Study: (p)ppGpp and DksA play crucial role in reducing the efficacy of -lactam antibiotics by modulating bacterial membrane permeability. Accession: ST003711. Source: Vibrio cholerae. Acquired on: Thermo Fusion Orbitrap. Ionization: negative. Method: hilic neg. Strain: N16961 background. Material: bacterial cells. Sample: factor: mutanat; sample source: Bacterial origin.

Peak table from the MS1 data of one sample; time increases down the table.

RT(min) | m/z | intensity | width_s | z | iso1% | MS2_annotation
7.29 | 141.0329 | 1.2e5 | 25 | - | - |
7.29 | 282.9759 | 6.5e4 | 23 | - | - |
7.29 | 129.0054 | 6.4e4 | 23 | - | - |
7.32 | 331.0001 | 3.2e5 | 23 | 1 | 8 |
7.32 | 413.0032 | 1.7e5 | 21 | - | - |
7.32 | 396.9719 | 1.3e5 | 21 | - | - |
7.32 | 680.9583 | 7.6e4 | 23 | - | - |
7.35 | 141.0365 | 2.3e5 | 21 | - | - |
7.35 | 140.9957 | 2.3e5 | 21 | - | - |
7.38 | 280.9788 | 1.6e5 | 23 | - | - |
7.38 | 140.5722 | 1.5e5 | 19 | - | - |
7.41 | 141.0168 | 1.0e8 | 23 | 1 | 4 |
7.41 | 127.0011 | 8.1e6 | 25 | 1 | 3 |
7.41 | 291.0076 | 3.7e6 | 21 | 1 | 7 |
7.41 | 373.0106 | 3.2e6 | 19 | 1 | 8 |
7.41 | 345.0157 | 2.2e6 | 23 | 1 | 9 |
7.41 | 263.0127 | 1.9e6 | 23 | 1 | 7 |
7.41 | 209.0044 | 1.5e6 | 21 | 1 | 5 |
7.41 | 410.9875 | 7.6e5 | 23 | 1 | 9 |
7.41 | 783.0266 | 2.2e5 | 16 | 1 | 26 |
7.41 | 358.9950 | 2.1e5 | 21 | - | - |
7.41 | 276.9919 | 1.9e5 | 21 | - | - |
7.41 | 724.9845 | 1.9e5 | 18 | - | - |
7.41 | 791.9827 | 1.7e5 | 12 | - | - |
7.41 | 440.9981 | 1.4e5 | 21 | 1 | 15 |
7.41 | 444.9849 | 1.3e5 | 21 | - | - |
7.41 | 696.9895 | 1.2e5 | 21 | - | - |
7.41 | 608.9900 | 1.2e5 | 19 | - | - |
7.41 | 523.0013 | 1.0e5 | 21 | - | - |
7.41 | 649.9894 | 1.0e5 | 14 | 2 | 51 |
7.41 | 586.9743 | 9.4e4 | 19 | 1 | 40 |
7.41 | 532.9832 | 8.9e4 | 23 | - | - |
7.41 | 127.9964 | 7.1e4 | 23 | - | - |
7.41 | 743.9733 | 6.7e4 | 16 | - | - |
7.41 | 364.9791 | 6.2e4 | 21 | - | - |
7.41 | 843.0169 | 5.9e4 | 12 | - | - |
7.44 | 455.0137 | 2.0e6 | 19 | 1 | 11 |
7.44 | 537.0168 | 1.6e6 | 18 | 1 | 13 |
7.44 | 574.9937 | 1.5e6 | 18 | 1 | 15 |
7.44 | 427.0187 | 1.3e6 | 19 | 1 | 11 |
7.44 | 619.0200 | 1.1e6 | 16 | 1 | 15 |
7.44 | 509.0218 | 1.0e6 | 19 | 1 | 15 |
7.44 | 492.9906 | 1.0e6 | 19 | 1 | 13 |
7.44 | 821.0034 | 1.0e6 | 11 | 1 | 18 |
7.44 | 701.0232 | 6.2e5 | 14 | 1 | 20 |
7.44 | 141.0377 | 2.7e5 | 12 | - | - |
7.44 | 642.9813 | 2.2e5 | 19 | 1 | 16 |
7.44 | 560.9781 | 1.9e5 | 19 | 1 | 16 |
7.44 | 362.9819 | 1.9e5 | 21 | - | - |
7.44 | 750.9809 | 1.8e5 | 14 | 1 | 21 |
7.44 | 844.9646 | 1.7e5 | 18 | 1 | 21 |
7.44 | 709.9792 | 1.6e5 | 16 | 1 | 17 |
7.44 | 478.9750 | 1.6e5 | 21 | 1 | 19 |
7.44 | 832.9840 | 1.5e5 | 11 | - | - |
7.44 | 690.9917 | 1.4e5 | 14 | - | - |
7.44 | 778.9927 | 1.4e5 | 18 | - | - |
7.44 | 627.9760 | 1.4e5 | 18 | 1 | 21 |
7.44 | 888.9910 | 1.4e5 | 16 | 1 | 22 |
7.44 | 806.9879 | 1.4e5 | 18 | 1 | 22 |
7.44 | 865.0296 | 1.3e5 | 14 | 1 | 26 |
7.44 | 850.0242 | 1.3e5 | 11 | 2 | 52 |
7.44 | 657.4984 | 1.3e5 | 9 | - | - |
7.44 | 739.5022 | 1.2e5 | 11 | - | - |
7.44 | 772.9945 | 1.0e5 | 12 | - | - |
7.44 | 914.9877 | 9.8e4 | 9 | 2 | 64 |
7.44 | 526.9880 | 9.4e4 | 21 | - | - |
7.44 | 860.9958 | 9.2e4 | 19 | - | - |
7.44 | 616.4972 | 8.5e4 | 11 | - | - |
7.44 | 854.9974 | 8.0e4 | 11 | - | - |
7.44 | 605.0043 | 7.9e4 | 18 | - | - |
7.44 | 813.9964 | 7.2e4 | 12 | - | - |
7.44 | 903.5082 | 6.6e4 | 11 | - | - |
7.44 | 920.0473 | 6.6e4 | 14 | 2 | 57 |
7.44 | 784.9747 | 6.5e4 | 16 | - | - |
7.44 | 635.9920 | 6.4e4 | 14 | - | - |
7.44 | 594.9901 | 6.3e4 | 18 | - | - |
7.44 | 661.9699 | 6.3e4 | 12 | - | - |
7.44 | 833.4864 | 6.2e4 | 11 | - | - |
7.44 | 702.9712 | 6.1e4 | 16 | - | - |
7.44 | 884.0182 | 6.1e4 | 12 | 2 | 56 |
7.44 | 891.5279 | 6.1e4 | 11 | - | - |
7.44 | 895.9989 | 6.0e4 | 11 | - | - |
7.44 | 792.4841 | 5.9e4 | 12 | - | - |
7.47 | 305.0232 | 3.1e7 | 19 | 1 | 9 |
7.47 | 387.0263 | 2.5e7 | 18 | 1 | 11 |
7.47 | 223.0201 | 1.7e7 | 21 | 1 | 7 |
7.47 | 469.0293 | 1.6e7 | 16 | 1 | 13 |
7.47 | 551.0325 | 1.1e7 | 14 | 1 | 15 |
7.47 | 633.0355 | 6.9e6 | 12 | 1 | 16 |
7.47 | 715.0386 | 4.0e6 | 11 | 1 | 19 |
7.47 | 656.9968 | 1.7e6 | 16 | 1 | 15 |
7.47 | 797.0421 | 1.3e6 | 11 | 1 | 23 |
7.47 | 739.0001 | 1.2e6 | 14 | 1 | 19 |
7.47 | 903.0067 | 9.5e5 | 11 | 1 | 23 |
7.47 | 879.0454 | 6.3e5 | 11 | 1 | 22 |
7.47 | 985.0102 | 6.2e5 | 11 | 1 | 27 |
7.47 | 697.9986 | 3.7e5 | 11 | 1 | 14 |
7.47 | 961.0488 | 3.3e5 | 11 | 1 | 34 |
7.47 | 591.0252 | 3.0e5 | 19 | 1 | 17 |
7.47 | 780.0015 | 2.9e5 | 11 | 1 | 17 |
7.47 | 615.9956 | 2.6e5 | 12 | 1 | 10 |
7.47 | 926.9679 | 2.5e5 | 16 | 1 | 21 |
7.47 | 727.0197 | 2.0e5 | 11 | - | - |
7.47 | 768.0213 | 1.8e5 | 11 | - | - |
7.47 | 668.9778 | 1.6e5 | 16 | 1 | 21 |
7.47 | 862.0051 | 1.6e5 | 11 | 1 | 19 |
7.47 | 495.0063 | 1.6e5 | 19 | - | - |
7.47 | 809.0228 | 1.5e5 | 11 | 2 | 68 |
7.47 | 698.5001 | 1.4e5 | 11 | - | - |
7.47 | 891.0261 | 1.4e5 | 11 | 1 | 22 |
7.47 | 944.0087 | 1.3e5 | 9 | - | - |
7.47 | 932.0277 | 1.1e5 | 9 | 2 | 67 |
7.47 | 686.0179 | 1.1e5 | 9 | - | - |
7.47 | 973.0291 | 1.0e5 | 9 | - | - |
7.47 | 970.9944 | 1.0e5 | 14 | 1 | 25 |
7.47 | 780.5037 | 9.9e4 | 11 | 2 | 50 |
7.47 | 873.9861 | 8.7e4 | 14 | - | - |
7.47 | 821.5053 | 8.6e4 | 12 | - | - |
7.47 | 533.9925 | 8.1e4 | 16 | 2 | 39 |
7.47 | 768.5225 | 7.9e4 | 9 | - | - |
7.47 | 731.9924 | 7.7e4 | 14 | 2 | 57 |
7.47 | 947.0336 | 7.5e4 | 11 | - | - |
7.47 | 761.0134 | 7.5e4 | 7 | - | - |
7.47 | 751.4827 | 7.4e4 | 12 | 2 | 51 |
7.47 | 838.0442 | 7.4e4 | 9 | 2 | 55 |
7.47 | 996.9908 | 6.9e4 | 9 | - | - |
7.47 | 955.9894 | 6.6e4 | 11 | - | - |
7.47 | 925.0193 | 6.5e4 | 7 | - | - |
7.47 | 669.4796 | 5.8e4 | 11 | 2 | 61 |
7.50 | 649.0096 | 5.2e5 | 7 | 1 | 14 |
7.50 | 731.0130 | 3.0e5 | 9 | - | - |
7.50 | 614.9863 | 1.1e5 | 23 | - | - |
7.50 | 762.9615 | 1.1e5 | 21 | - | - |
7.50 | 918.9802 | 8.7e4 | 7 | - | - |
7.50 | 552.9911 | 8.7e4 | 9 | - | - |
7.50 | 140.5737 | 5.9e4 | 14 | - | - |
7.50 | 141.4620 | 5.8e4 | 11 | - | - |
7.53 | 403.0002 | 9.1e5 | 9 | 1 | 10 |
7.53 | 485.0033 | 8.1e5 | 9 | 1 | 12 |
7.53 | 320.9972 | 7.5e5 | 7 | 1 | 9 |
7.53 | 567.0065 | 6.8e5 | 7 | 1 | 15 |
7.53 | 99.0062 | 6.0e5 | 28 | - | - |
7.53 | 181.0094 | 4.6e5 | 26 | - | - |
7.53 | 140.9971 | 2.5e5 | 14 | - | - |
7.53 | 360.9897 | 2.2e5 | 9 | 1 | 7 |
7.53 | 672.9711 | 2.1e5 | 7 | - | - |
7.53 | 590.9678 | 1.8e5 | 7 | - | - |
7.53 | 238.9940 | 1.4e5 | 9 | - | - |
7.53 | 442.9930 | 1.4e5 | 7 | - | - |
7.53 | 508.9646 | 1.4e5 | 7 | - | - |
7.53 | 524.9959 | 1.3e5 | 7 | - | - |
7.53 | 754.9742 | 1.2e5 | 7 | - | - |
7.53 | 388.9845 | 1.1e5 | 7 | - | - |
7.53 | 836.9774 | 1.1e5 | 9 | - | - |
7.53 | 634.9939 | 1.0e5 | 7 | - | - |
7.53 | 470.9876 | 9.8e4 | 9 | - | - |
7.53 | 664.9840 | 8.1e4 | 5 | - | - |
7.53 | 746.9872 | 7.8e4 | 11 | - | - |
7.53 | 306.9816 | 6.9e4 | 7 | - | - |
7.53 | 716.9978 | 6.4e4 | 5 | - | - |
7.56 | 246.9813 | 2.5e5 | 9 | - | - |
7.56 | 278.9866 | 1.4e5 | 9 | - | - |
7.56 | 426.9616 | 8.0e4 | 9 | - | - |
7.56 | 450.9801 | 7.6e4 | 9 | - | - |
7.56 | 368.9769 | 6.9e4 | 11 | - | - |
7.56 | 141.0395 | 6.3e4 | 14 | - | - |
7.56 | 119.0168 | 6.2e4 | 7 | - | - |
7.64 | 262.9553 | 7.4e4 | 23 | - | - |
7.76 | 134.0471 | 7.6e4 | 97 | - | - | C5H4N5-
7.79 | 156.9907 | 1.3e6 | 521 | - | - |
7.79 | 158.9888 | 9.8e4 | 521 | - | - |
8.00 | 96.9696 | 2.0e5 | 518 | - | - | H2O4P-
8.41 | 89.0242 | 6.0e4 | 51 | - | - |
8.50 | 227.1014 | 7.0e4 | 12 | - | - |
8.53 | 145.0981 | 1.3e6 | 12 | 1 | 7 |
8.53 | 243.0754 | 6.8e4 | 12 | 1 | 9 |
8.62 | 173.1043 | 2.6e5 | 12 | 1 | 6 | C6H13N4O2-
9.47 | 121.0293 | 6.5e4 | 349 | - | - |
9.56 | 89.0242 | 5.8e4 | 83 | - | - |
10.21 | 89.0242 | 6.0e4 | 166 | - | - |
11.06 | 116.9723 | 6.6e4 | 117 | - | - |
13.22 | 116.9723 | 6.0e4 | 32 | - | - |
13.46 | 116.9723 | 5.9e4 | 84 | - | - |
13.49 | 122.0246 | 6.2e4 | 325 | - | - |
13.96 | 111.0198 | 8.3e4 | 521 | - | - |
13.99 | 132.9463 | 1.3e5 | 495 | - | - |
14.68 | 142.9751 | 1.1e5 | 518 | 1 | 5 |
14.68 | 201.0255 | 1.0e5 | 490 | - | - |
14.85 | 116.9723 | 5.8e4 | 26 | - | - |
15.53 | 116.9723 | 5.7e4 | 31 | - | - |
16.01 | 122.0246 | 6.9e4 | 104 | - | - |
16.56 | 116.9723 | 5.8e4 | 56 | - | - |
16.79 | 217.0031 | 1.4e5 | 578 | - | - |
17.32 | 122.0246 | 6.8e4 | 102 | - | - |
18.18 | 111.0198 | 8.5e4 | 230 | - | - |
18.27 | 122.0246 | 6.4e4 | 17 | - | - |
18.85 | 122.0246 | 7.4e4 | 88 | 1 | 9 |
18.88 | 96.9696 | 1.5e5 | 351 | - | - |
19.00 | 89.0242 | 6.5e4 | 399 | - | - |
19.41 | 297.1531 | 2.9e5 | 9 | 1 | 16 | C16H25O3S-
